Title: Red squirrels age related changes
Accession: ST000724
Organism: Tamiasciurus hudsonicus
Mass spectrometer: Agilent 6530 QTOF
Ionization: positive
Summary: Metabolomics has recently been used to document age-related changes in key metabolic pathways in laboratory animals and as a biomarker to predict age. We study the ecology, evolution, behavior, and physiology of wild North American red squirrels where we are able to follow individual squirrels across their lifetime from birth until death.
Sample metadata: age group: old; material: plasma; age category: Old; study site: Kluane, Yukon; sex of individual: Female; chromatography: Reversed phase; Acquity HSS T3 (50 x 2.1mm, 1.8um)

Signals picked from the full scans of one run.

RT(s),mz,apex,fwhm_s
249,244.155,2.8e4,6
269,147.058,3.6e4,5
275,114.092,2.6e5,5
275,136.074,1.6e5,6
275,227.175,5.6e4,4
275,249.158,3.6e4,4
295,180.066,5.2e4,6
296,202.048,4.8e4,6
297,261.132,3.0e4,6
310,125.986,3.0e4,160
321,263.119,5.0e4,4
321,261.125,2.2e4,3
328,121.051,1.3e6,6
328,139.062,1.2e6,6
367,305.158,3.1e4,4
373,227.090,3.5e4,8
387,137.060,2.2e4,5
388,209.079,2.7e4,5
388,169.086,2.4e4,5
395,516.272,1.4e5,4
397,251.104,6.3e4,5
407,197.115,9.4e4,5
415,273.182,2.3e4,5
429,349.185,3.4e4,4
448,242.176,3.4e4,4
468,147.058,2.2e4,5
480,241.105,6.7e4,11
484,393.210,3.0e4,4
498,251.103,2.3e4,5
507,197.079,2.5e4,5
519,329.139,6.3e5,5
519,715.274,3.8e5,5
519,283.134,3.1e5,5
519,311.129,2.8e5,5
519,369.132,1.9e5,6
519,267.139,1.0e5,6
519,364.176,9.2e4,6
519,343.155,4.6e4,6
519,712.263,4.2e4,5
519,239.143,3.9e4,6
519,265.123,2.2e4,5
520,285.149,1.7e5,5
532,437.237,2.7e4,4
544,331.155,6.6e4,5
544,303.160,4.9e4,4
544,371.148,2.8e4,4
575,481.263,2.5e4,4
584,244.191,2.4e4,5
590,166.087,2.3e4,5
609,564.311,3.6e4,5
614,185.115,4.0e4,5
623,229.141,2.2e4,5
637,190.087,2.7e4,6
651,392.704,2.6e4,5
657,211.095,1.5e5,5
657,171.102,5.4e4,5
668,223.095,2.7e4,8
677,504.253,3.7e4,5
679,217.048,2.4e4,5
718,230.175,3.3e4,5
772,215.105,2.6e4,5
830,241.141,2.4e4,27
835,225.111,3.9e4,5
843,363.218,1.5e5,5
843,385.200,4.4e4,6
860,241.142,2.3e4,7
865,211.131,5.0e4,14
889,213.147,2.4e4,7
891,192.139,8.7e5,5
891,214.121,1.9e5,5
891,405.252,2.7e4,4
898,239.127,2.9e4,5
913,253.142,4.5e4,5
914,213.149,2.2e4,7
926,158.154,3.7e4,5
930,328.249,3.2e4,5
943,179.107,5.0e4,6
955,359.197,2.1e4,5
956,277.142,2.2e4,5
960,244.191,4.1e4,5
960,226.181,2.8e4,5
961,266.173,4.7e4,5
979,228.196,2.4e4,6
979,282.205,2.3e4,6
994,277.180,2.9e4,5
999,409.163,2.1e4,5
1001,295.152,2.4e4,8
1010,175.112,4.7e4,5
1018,353.231,2.9e4,5
1025,359.220,2.3e4,5
1031,251.126,3.3e4,5
1048,300.200,3.3e4,5
1052,195.103,2.7e5,5
1052,167.071,3.3e4,5
1057,386.291,2.9e4,5
1060,141.959,4.1e4,694
1076,550.316,5.7e4,5
1082,815.334,3.6e4,5
1082,815.085,3.6e4,5
1085,550.315,5.7e4,5
1089,239.163,3.9e4,5
1090,552.331,2.5e4,5
1099,337.106,3.5e4,5
1100,239.163,2.2e4,5
1110,554.247,3.0e4,8
1111,538.281,6.7e4,8
1111,462.268,2.5e4,8
1111,498.290,1.2e5,8
1111,480.279,5.9e4,8
1113,357.205,2.7e4,5
1115,459.201,2.7e5,5
1115,437.208,1.7e5,5
1115,137.060,1.4e5,5
1115,454.245,9.3e4,5
1115,415.213,7.5e4,5
1115,313.093,3.5e4,5
1115,261.186,3.4e4,6
1116,302.216,5.8e4,5
1116,432.239,3.2e4,5
1116,238.088,2.9e4,6
1132,367.246,2.9e4,12
1141,249.183,1.0e5,5
1141,191.180,4.9e4,5
1141,209.190,3.6e4,5
1141,223.206,2.8e4,5
1141,135.117,2.4e4,5
1143,335.220,2.5e4,5
1157,249.184,9.0e4,5
1157,191.180,4.3e4,5
1157,209.191,3.1e4,5
1157,223.206,2.3e4,5
1165,439.234,8.2e4,5
1165,137.060,7.9e4,5
1165,263.201,3.3e4,5
1165,239.095,2.5e4,7
1166,461.217,2.1e5,5
1166,456.261,5.8e4,5
1166,418.318,5.2e4,5
1168,299.202,9.1e4,5
1175,359.220,2.1e4,5
1179,333.205,5.1e4,9
1181,445.332,7.3e4,5
1181,503.335,4.6e4,5
1191,357.205,2.4e4,5
1192,534.320,2.2e4,7
1196,365.231,2.5e4,9
1202,481.354,5.5e5,5
1202,503.336,2.1e5,5
1202,983.680,1.0e5,4
1202,565.306,2.7e4,5
1207,464.284,4.6e4,9
1207,365.231,2.9e4,11
1208,311.223,9.0e4,5
1208,293.212,8.2e4,5
1208,643.419,2.5e4,4
1208,333.205,2.2e5,5
1212,281.173,9.7e4,5
1214,643.419,2.9e4,3
1214,301.216,3.5e4,5
1215,335.220,1.8e5,5
1215,263.163,2.8e4,5
1215,387.216,2.4e4,6
1219,225.149,4.2e4,5
1227,365.231,3.2e4,7
1230,381.262,2.8e4,5
1232,179.143,3.4e4,5
1232,421.221,2.2e4,5
1237,301.217,1.6e5,5
1237,365.137,2.2e4,7
1238,349.236,3.8e4,6
1239,365.230,3.5e4,8
1241,319.228,5.7e4,5
1241,359.220,4.1e4,5
1246,333.206,8.6e4,8
1248,301.143,1.1e5,4
1248,279.162,2.7e4,4
1251,373.235,4.3e4,5
1251,289.156,4.1e4,4
1251,267.173,2.4e4,4
1253,335.126,4.6e4,4
1256,125.987,9.7e4,496
1257,387.216,2.3e4,5
1258,301.143,1.3e5,4
1261,315.197,2.8e4,4
1269,424.343,3.7e4,4
1273,301.217,9.3e4,5
1274,293.210,3.7e4,5
1277,265.178,7.8e4,4
1277,357.205,6.0e4,4
1277,339.250,3.8e4,4
1280,347.222,1.3e5,5
1280,325.238,3.4e4,5
1281,349.235,3.1e4,5
1283,657.399,3.0e4,4
1285,400.343,5.5e4,3
1288,379.247,4.0e4,4
1288,269.209,3.9e4,4
1289,657.398,5.4e4,3
1291,421.234,6.2e4,3
1291,399.251,3.0e4,3
1293,277.216,2.4e4,8
1294,339.194,4.8e4,4
1294,207.174,3.1e4,4
1295,349.236,2.1e5,7
1295,325.238,1.3e5,5
1295,313.236,3.5e4,3
1295,293.211,2.9e4,5
1295,347.221,3.9e5,5
1295,426.358,7.3e4,4
1295,671.452,3.4e4,3
1295,307.227,2.6e4,4
1296,279.232,1.1e5,4
1296,295.227,1.2e5,4
1296,379.246,3.2e4,5
1296,641.440,3.0e4,6
1297,317.209,2.2e5,4
1299,468.310,6.0e4,3
1299,357.262,2.9e4,4
1300,319.225,1.2e5,6
1302,317.209,1.9e5,4
1302,295.227,8.9e4,4
1303,335.220,6.2e4,4
1303,401.287,2.7e4,3
1303,518.324,2.2e4,4
1304,379.247,6.2e4,3
1304,494.325,2.4e4,6
1305,373.236,5.4e4,7
1305,429.297,3.9e4,3
1305,84.960,3.7e4,207
1306,445.313,2.3e4,3
1308,309.205,2.5e5,3
1308,199.169,3.0e4,3
1309,357.279,2.4e4,4
1309,321.241,1.2e5,11
1310,343.225,1.5e5,3
1310,380.256,6.6e4,4
1310,303.232,5.4e4,4
1311,280.159,3.6e4,3
1311,339.160,3.2e4,4
1311,347.220,2.8e5,4
1311,325.237,2.5e4,4
1311,307.227,2.2e4,4
1312,379.246,3.9e4,3
1312,513.355,2.4e4,3
1312,701.425,2.3e5,3
1312,518.326,1.9e5,4
1312,540.307,7.1e4,4
1312,385.204,6.9e4,3
1312,643.421,6.8e4,3
1312,363.221,4.7e4,3
1312,679.442,3.2e4,3
1313,482.325,2.7e4,3
1313,319.226,2.3e5,10
1313,341.209,5.4e4,3
1314,297.243,6.6e4,7
1314,428.374,3.6e4,4
1314,516.308,8.2e4,5
1315,494.326,2.2e5,5
1315,301.217,2.1e5,4
1315,697.433,4.8e4,3
1316,401.199,6.0e5,4
1316,379.217,3.0e5,4
1316,779.406,2.0e5,3
1316,396.243,1.1e5,4
1316,380.225,6.2e4,3
1316,417.166,3.3e4,4
1316,381.223,2.3e4,3
1317,373.236,5.0e4,10
1318,431.315,2.4e4,3
1320,643.418,1.3e5,4
1320,861.465,2.3e4,3
1321,520.341,1.3e6,4
1321,542.324,4.3e5,3
1321,279.648,8.5e4,3
1321,539.313,2.4e4,3
1322,544.341,3.5e5,3
1322,482.326,2.4e5,4
1322,566.323,9.5e4,4
1322,504.308,8.1e4,4
1323,341.210,9.1e4,4
1323,478.294,5.2e4,3
1323,568.338,2.1e4,3
1323,641.404,7.0e5,4
1323,619.422,1.9e5,3
1323,601.410,6.5e4,3
1324,502.294,3.5e4,3
1324,385.293,2.3e4,5
1325,416.374,3.1e4,3
1326,429.319,9.9e4,4
1326,143.959,2.7e4,16
1326,337.235,2.5e4,2
1326,184.985,2.2e4,17
1326,321.240,1.1e5,3
1326,281.247,2.5e4,3
1327,473.346,1.2e5,4
1327,468.390,2.6e4,4
1327,517.372,6.5e4,5
1328,542.323,6.2e5,5
1328,279.647,1.0e5,5
1328,539.313,7.8e4,4
1328,288.634,2.7e4,5
1328,798.978,3.3e4,4
1328,548.300,2.6e4,4
1329,520.341,3.4e6,4
1330,544.341,8.6e5,4
1330,566.323,1.3e5,4
1330,568.338,3.9e4,4
1330,997.626,3.3e4,3
1330,551.313,2.7e4,4
1330,561.396,2.6e4,5
1330,478.295,1.3e5,3
1331,502.296,6.8e4,3
1331,500.276,2.3e4,4
1331,991.673,1.2e5,3
1331,527.311,2.3e4,3
1332,496.341,1.3e6,3
1332,518.324,3.0e5,4
1332,267.648,5.4e4,4
1333,508.340,5.6e4,5
1333,530.322,2.3e4,5
1333,293.248,2.3e4,6
1333,393.232,2.6e4,3
1334,415.214,1.4e5,3
1334,507.330,2.8e4,4
1334,323.256,2.4e4,6
1335,333.241,4.2e4,5
1335,546.361,3.8e4,4
1335,551.356,3.0e4,4
1335,331.226,3.4e5,3
1335,309.243,1.1e5,4
1336,875.480,6.9e4,3
1336,125.986,6.6e4,6
1336,595.382,2.9e4,4
1336,143.959,2.8e4,7
1336,84.960,2.7e4,6
1336,184.986,2.5e4,7
1336,387.251,2.2e4,3
1336,321.241,1.1e5,3
1336,650.403,3.9e4,3
1336,672.385,2.5e4,3
1337,683.434,2.6e4,3
1337,267.648,9.5e4,3
1338,518.323,6.3e5,6
1338,515.313,7.7e4,4
1338,762.977,3.4e4,4
1338,610.372,3.2e4,4
1339,496.341,4.1e6,5
1339,991.674,2.6e6,3
1340,483.382,2.7e4,5
1340,567.283,2.2e4,3
1340,522.357,3.4e5,4
1340,454.294,2.7e4,4
1340,441.373,2.4e4,4
1340,423.363,2.4e4,4
1340,501.394,2.2e4,4
1341,685.429,1.2e5,4
1341,655.335,3.2e4,3
1341,699.361,2.8e4,2
1341,743.387,2.2e4,3
1342,546.356,2.1e5,4
1342,568.336,6.8e4,4
1342,594.377,2.9e5,3
1343,648.385,1.3e5,3
1343,357.240,5.0e4,3
1343,616.358,2.8e4,3
1343,317.246,2.7e4,3
1343,570.355,9.4e4,3
1343,592.337,4.2e4,3
1343,676.416,2.2e4,3
1344,125.986,5.2e4,5
1344,718.427,2.4e4,3
1344,704.413,2.3e4,4
1344,280.263,2.2e4,3
1344,636.387,3.1e4,3
1345,429.316,2.7e4,3
1345,343.192,2.5e4,3
1345,281.157,2.6e4,6
1346,541.328,7.4e4,4
1346,522.356,3.2e6,4
1346,544.338,6.2e5,5
1346,801.999,3.4e4,3
1346,550.314,3.3e4,4
1347,280.655,8.6e4,6
1347,480.309,8.0e4,3
1347,289.642,2.9e4,5
1349,620.393,9.1e4,3
1349,674.414,5.8e4,4
1349,355.226,3.3e4,3
1349,622.405,3.2e4,4
1350,367.190,3.3e4,3
1350,683.416,3.2e4,3
1350,730.430,2.5e4,4
1350,728.444,2.2e4,4
1351,572.372,2.7e4,3
1351,532.339,2.8e5,3
1352,510.357,6.6e5,3
1352,377.267,8.9e4,3
1352,274.655,3.8e4,3
1352,624.388,2.7e4,3
1352,355.282,2.2e4,3
